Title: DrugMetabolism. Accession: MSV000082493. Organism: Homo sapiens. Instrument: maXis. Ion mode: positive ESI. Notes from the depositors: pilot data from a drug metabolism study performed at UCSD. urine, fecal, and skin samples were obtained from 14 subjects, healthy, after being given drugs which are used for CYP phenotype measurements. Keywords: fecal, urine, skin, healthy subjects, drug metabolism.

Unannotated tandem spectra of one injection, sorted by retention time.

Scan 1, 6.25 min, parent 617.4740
strong (>30%): 617.4758 339.2525 615.5836
medium (5-30%): 337.1664 477.9836 540.0151 279.2354 615.4633 341.2014 339.1592 558.0156 352.9486 343.2234 387.2289 456.0001 321.2408 335.2130 135.0633 225.9455 331.9475 338.2323 246.9182 320.2234 287.9463
weak (<5%): 560.5158 411.9857 615.3873 206.1215 614.3455 351.9550 615.4166 201.0896 239.0009 597.3446 226.9113 235.0981

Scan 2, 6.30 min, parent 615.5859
strong (>30%): 615.5811 341.2117
medium (5-30%): 337.1633 339.2472 569.4575 338.1718 613.4362 559.5007 572.3741 80.9473 233.0634 196.8663 339.1691 528.4173 612.4314 319.2371 506.2892 190.9007 267.0868 316.8787 317.2107 187.1302 279.2656 512.0595 195.0976 225.0354 541.5013 122.8732 265.9386 308.1165 311.2164 343.2132 188.9100 362.1508 578.4180 361.0074

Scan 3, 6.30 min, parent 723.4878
strong (>30%): 685.4362 686.4450
medium (5-30%): 607.3856 663.4577 664.4590 365.8986 551.3278 665.4619 687.4331
weak (<5%): 222.8741 493.7493 625.4172 604.4377 666.4691 721.4797 685.8503 151.1479 624.9826 685.3605 98.9214 529.3422 563.1765 685.5356 547.3969 668.2472 497.3873 327.2823 419.2339 697.4550 653.5456 688.4233 439.1190 446.2492 584.4280 609.3959 635.4030

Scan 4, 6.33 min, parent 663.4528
strong (>30%): 663.4562 551.3306 495.2682 607.3911
medium (5-30%): 608.3979 496.2654 625.4300 661.4588 552.3324 439.2009 623.4669 626.4531 383.1372 624.4678 626.5005 551.2646 605.7065 284.8280 327.0717 493.3709 239.0790 623.4067
weak (<5%): 661.5371 148.9103 329.1118 605.4355 624.5807 553.3276 249.1505 622.0330 661.3525 457.3258 609.4061 630.1379 353.1468 582.3737

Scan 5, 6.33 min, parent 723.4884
strong (>30%): 685.4366 686.4407
medium (5-30%): 663.4562 664.4506 607.3915 495.2671 687.4414
weak (<5%): 551.3361 704.4377 608.3926 496.2756 439.2008 327.0773 625.4303 383.1431

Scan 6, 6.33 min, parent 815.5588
strong (>30%): 184.0714 815.5590
medium (5-30%): 597.4364 685.4263 341.2118 90.9784 686.4261 209.1134 813.6163 152.1210 221.8799 694.5162 731.2804 239.0473 631.3702 647.5671 708.3538 812.5576 599.8707 397.2232 534.8857 792.8397 337.1633 370.9544 573.4458 589.3666 300.8165 388.7992 492.0264 581.4612 751.3702 615.4156 265.1815 305.8009 310.8163 369.8509

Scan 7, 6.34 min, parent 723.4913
strong (>30%): 685.4361 686.4409
medium (5-30%): 663.4526 664.4532 607.3889 495.2632 687.4564
weak (<5%): 551.3293 496.2660 552.3351 608.3994 581.4571

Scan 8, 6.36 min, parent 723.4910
strong (>30%): 685.4362 686.4379
medium (5-30%): 663.4534 607.3898 551.3321 495.2628 664.4586
weak (<5%): 687.4528 608.3980 552.3521 80.9500

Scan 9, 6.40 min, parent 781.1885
strong (>30%): 781.1858
medium (5-30%): 371.1002 355.0699 356.0682 357.0681 723.5606 372.0989 722.5454 373.0927 447.1224 625.4261 299.0581 446.1168 359.0205 297.0746 299.1004
weak (<5%): 326.9650 429.0866 282.0446 374.0937 505.1176 432.1174 341.0161 637.4375 285.0012 430.1075 281.0453 287.0027 430.0833 679.1216 616.4720 239.0920 683.5325 125.0841 258.8113 318.2179

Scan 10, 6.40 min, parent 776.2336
strong (>30%): 371.1011 355.0691 356.0725 372.0935
medium (5-30%): 359.0307 299.0644 281.0493 445.1158 223.0618 341.0211 357.0689 373.0977 446.1147 282.0529 429.0876 361.0309 503.1009 285.0085 267.0068 286.0111 358.0646 415.0260 239.0958 297.0739 374.0907 506.0999 430.0934 300.0574 431.0808 603.3898 167.0564 283.0504 184.0715 625.4335 149.0403 295.1025

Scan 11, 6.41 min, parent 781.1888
strong (>30%): 781.1877
medium (5-30%): 372.1067 373.0981 371.1018 357.0667 355.0694 447.1201 446.1183
weak (<5%): 359.0258 356.0694 504.1129 445.1192 281.0529 300.0594 360.0281 430.0880 722.5573 448.1245 374.1086 299.0599 522.1484 778.2358 207.0300 721.4835 223.0603 429.0876 224.0662 652.4075 283.0486 637.4219 267.0166 346.9800 116.1097 297.0785 219.1021 284.0449

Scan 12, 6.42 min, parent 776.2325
strong (>30%): 355.0701 371.1008 223.0625 299.0612 372.1005 373.0977 357.0664 341.0123 429.0887 445.1189
medium (5-30%): 281.0496 225.0435 285.0077 224.0639 446.1177 359.0330 266.9975 503.1067 297.0804 430.0900 356.0672 361.0163 431.0906 301.0600 300.0590 149.0431 343.0178 301.0262 344.0094 358.0692 389.1096 774.6124 167.0618 354.8543 282.0484 447.1160

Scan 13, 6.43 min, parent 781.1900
strong (>30%): 781.1846
medium (5-30%): 355.0682 371.1030 356.0735 372.1024 430.0886 357.0700 445.1184
weak (<5%): 299.0670 300.0556 373.0973 124.0865 297.0792 225.0430 282.0483 447.1143 429.0853 375.0914 451.1171 626.4272 281.0462 446.1243 521.1413 226.0543 607.3857 223.1532 223.0578 284.0518 663.4470 744.1924 224.0657 268.9935 505.0910 167.0480 226.9451 503.1102

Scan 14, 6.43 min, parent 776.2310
strong (>30%): 355.0696 371.1037 372.1049 356.0672 223.0617 447.1277 297.0792 430.0882 359.0270 429.0801 299.0596 373.0963
medium (5-30%): 266.9988 504.1208 357.0692 281.0514 207.0256 445.1148 446.1206 341.0180 283.0311 285.0078 415.0374 224.0610 225.0404 298.0825 361.0322 149.0392 360.0236 735.3445 282.0506 741.2073 756.5477 101.0713 505.1004 117.0731

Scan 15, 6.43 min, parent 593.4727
strong (>30%): 593.4761
medium (5-30%): 327.3350 339.2455 310.3034 311.3032 317.2016 340.2532 237.1058 163.1441 561.4832 268.8421
weak (<5%): 591.3299 423.9497 590.6050 82.9438 544.9749 302.0711 320.2298 327.0027 464.7482 584.8342 330.0885 425.0386 193.1553 277.2117 321.2402 337.1011 337.1689 419.7454 328.3319 543.4482 590.4351 130.9995 198.8623 281.2426 591.4349

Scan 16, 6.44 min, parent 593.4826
strong (>30%): 593.4792 281.2456
medium (5-30%): 310.3140 153.0895 328.3389 591.4533 339.2444 317.1989 327.3363 311.3079 299.2570 221.1894 263.2354 337.1749 515.5410 297.2453 311.0887 169.1212 525.2897 557.3943 135.1153 329.3384 181.1582 290.8405 575.4597 151.1103 206.8938 309.3234 179.1399 203.0147 294.2307 509.3675 245.2294 533.5251 290.7878 176.9269

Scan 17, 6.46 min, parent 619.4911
strong (>30%): 619.4931
medium (5-30%): 540.0052 343.2170 339.2496 617.4730 558.0175 311.9485 413.9779 340.2485 393.9635 477.9971 617.4196 616.5828 225.9292 455.9808 247.9322 344.2264
weak (<5%): 245.9346 292.9237 269.9335 287.9472 333.9530 351.9563 274.9327 290.9230 541.0154 616.4290 329.9560 461.2019 395.9609 199.0264 196.8663 396.9570 617.1929 478.9727 331.9589

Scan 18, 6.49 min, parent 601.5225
strong (>30%): 601.5266
medium (5-30%): 557.4962 195.1765 599.4619 425.3056 325.2296 196.8487 303.2470 117.9580 226.1809 598.3906 375.9277 483.3669 404.7190 489.2940 239.9360 336.1676 533.0347 253.8394 283.2514 459.3430 400.2288 387.0225 472.1075 224.0228 578.4197 598.2717 335.9888 599.2554 206.8904 445.1726 545.3029 580.9947 296.2448 539.1385 580.8306

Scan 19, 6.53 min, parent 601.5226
strong (>30%): 601.5243 321.2397
medium (5-30%): 598.4551 459.3460 109.0736 111.1141 151.1152 569.5368 559.5181 565.3599 599.4594 285.8132 320.2229 543.4313 322.2519 178.9936 488.4102 555.8868 181.1207 301.2258 541.3235 599.4025 325.1739 234.8504 282.2545 484.3866 539.4005 299.2495 563.9391 304.2282 328.7194 577.7196 423.8066 531.2085 591.4248
weak (<5%): 598.7926

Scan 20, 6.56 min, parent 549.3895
strong (>30%): 549.3929
medium (5-30%): 547.4664 80.9474 296.3027 121.0984 546.3818 82.9435 338.9535 296.2351 337.0633 495.2139 349.1944 385.2747 547.2685 165.9231 259.1999 352.3062 468.4714 297.3390 389.9782 202.0574 331.4089 184.1225 322.9771 506.9414 547.3651 160.0771 170.1044 505.4996 193.0826 275.2013 444.6518 399.9122 547.2321 247.2372 331.0338

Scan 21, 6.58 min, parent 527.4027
strong (>30%): 527.4061
medium (5-30%): 525.4247 80.9484 508.4232 412.0302 139.0628 385.2844 242.9258 465.2287 216.9311 377.2325 222.9764 235.9004 233.1113 485.3533 286.8088 524.6232 341.1999 507.4817 165.0454 198.8603 489.4605 524.4893 333.8577 524.5937
weak (<5%): 327.1830 251.1263 469.3286 208.9113 268.8196 282.9675 470.9526 329.1192 524.2985 293.1811 507.4167

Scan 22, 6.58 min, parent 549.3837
strong (>30%): 549.3839
medium (5-30%): 298.3437 547.4662 137.0932 333.2684 138.1094 362.0295 158.9650 547.4255 119.0829 93.0725 376.7065 196.8586 314.7705 353.2661 151.1423 546.4084 225.2212 320.1129 517.4485 83.0803 394.8368 254.1445 157.0846 201.1264 246.1373 494.9566 213.0241 216.0270 470.0234 185.1292 256.8257 284.1158 299.2703 140.9003 236.8492

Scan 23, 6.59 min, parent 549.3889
strong (>30%): 549.3807
medium (5-30%): 547.4344 357.1711 291.2226 159.1150 323.8427 176.1554 209.1257 306.1571 93.0685 208.8898 196.1150 380.7141 216.0668 270.1533 381.1864 156.0912 223.0645 294.2995 487.4916 246.1379 394.8638 423.0294 468.3561 546.4699 547.3446 291.9292 391.2893 411.7530 426.9398 511.4059 97.1036 181.1038 345.1619 458.3511 484.3486

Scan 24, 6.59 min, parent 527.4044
strong (>30%): 527.4067
medium (5-30%): 525.4279 212.1488 241.0150 361.7951 459.1992 128.9528 485.3535 381.2912 445.3843 409.1512 380.0626 488.3855 303.9917 357.1476 467.1288 524.2413 100.1133 491.3927 524.8804 314.7657 303.8493
weak (<5%): 467.3513 472.0910 507.4142 413.0405 340.9583 510.4270

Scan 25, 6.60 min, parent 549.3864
strong (>30%): 549.3860 171.1142 185.1310 267.2115 173.1271 159.1133 380.1445
medium (5-30%): 453.3389 119.0895 145.1001 222.1433 547.5110 124.0918 243.2053 311.3040 147.0793 518.2163 390.7884 138.9094 341.1957 546.5862 211.1443 140.0642 218.1603 247.1482 295.2298 518.4728 156.0879 225.1649 233.1870 107.9659 280.8885 321.7738 353.1967 172.1305 499.4331

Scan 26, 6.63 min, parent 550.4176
strong (>30%): 550.4190 458.3542
medium (5-30%): 249.1677 199.1486 209.1327 159.1168 169.0977 145.0978 265.2029 161.1287 206.1657 183.1120 121.0968 212.1515 157.1036 460.3516 174.1322 123.1157 133.1024 171.1162 349.2515 459.3578 117.1318 193.0976 198.1434 227.1396 277.1906 376.2775 283.2103 298.3429 210.1398 221.1371 449.8272 548.3320 289.9973 81.0668

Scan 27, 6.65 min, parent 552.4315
strong (>30%): 550.6288
medium (5-30%): 550.4191 550.3694 552.4238 173.1317 175.1486 123.1144
weak (<5%): 459.3530 298.3431 458.3635 83.0840 96.0931 105.0694 143.0830 159.1116 147.1128 358.9229 550.2076 197.1319 223.1444 278.2065 107.0800 371.1040 405.7957 549.5413 121.1008 239.1751 518.4780 199.1501 305.2256 145.0985 460.3824 171.1155 241.1947 163.1066 222.8455

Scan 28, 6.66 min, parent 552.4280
strong (>30%): 550.6307
medium (5-30%): 550.4166 133.1032 458.3536 298.3521 82.9444 549.4075
weak (<5%): 210.1395 146.1078 498.3943 507.4855 159.1176 173.1370 297.3356 550.4955 549.2645 135.1156 162.0129 120.0653 397.2981 490.7114 169.0969 201.1639 167.0827 189.1626 211.1451 148.9523 187.1453 317.2462 339.1716 352.0348 497.4062 145.0940 157.1004 185.1162 197.1287

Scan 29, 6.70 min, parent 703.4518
strong (>30%): 703.4526
medium (5-30%): 410.7880 701.5601 80.9474 412.8363 665.9928 701.4205 180.8677 272.9850 503.2148 701.4736 196.8656 341.2047 359.2025 640.4432 380.8417 660.9639 445.1266 252.9643 304.9879 323.1214 526.8503 299.9221 341.0134 185.0457 373.1266 494.8982 82.9421 235.8796 330.9449 435.3448 584.5009 373.0777 435.2767 565.3671 614.5900

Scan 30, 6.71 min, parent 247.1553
strong (>30%): 124.0857
medium (5-30%): 125.0903 217.8811 191.9266
weak (<5%): 164.9549 165.0981
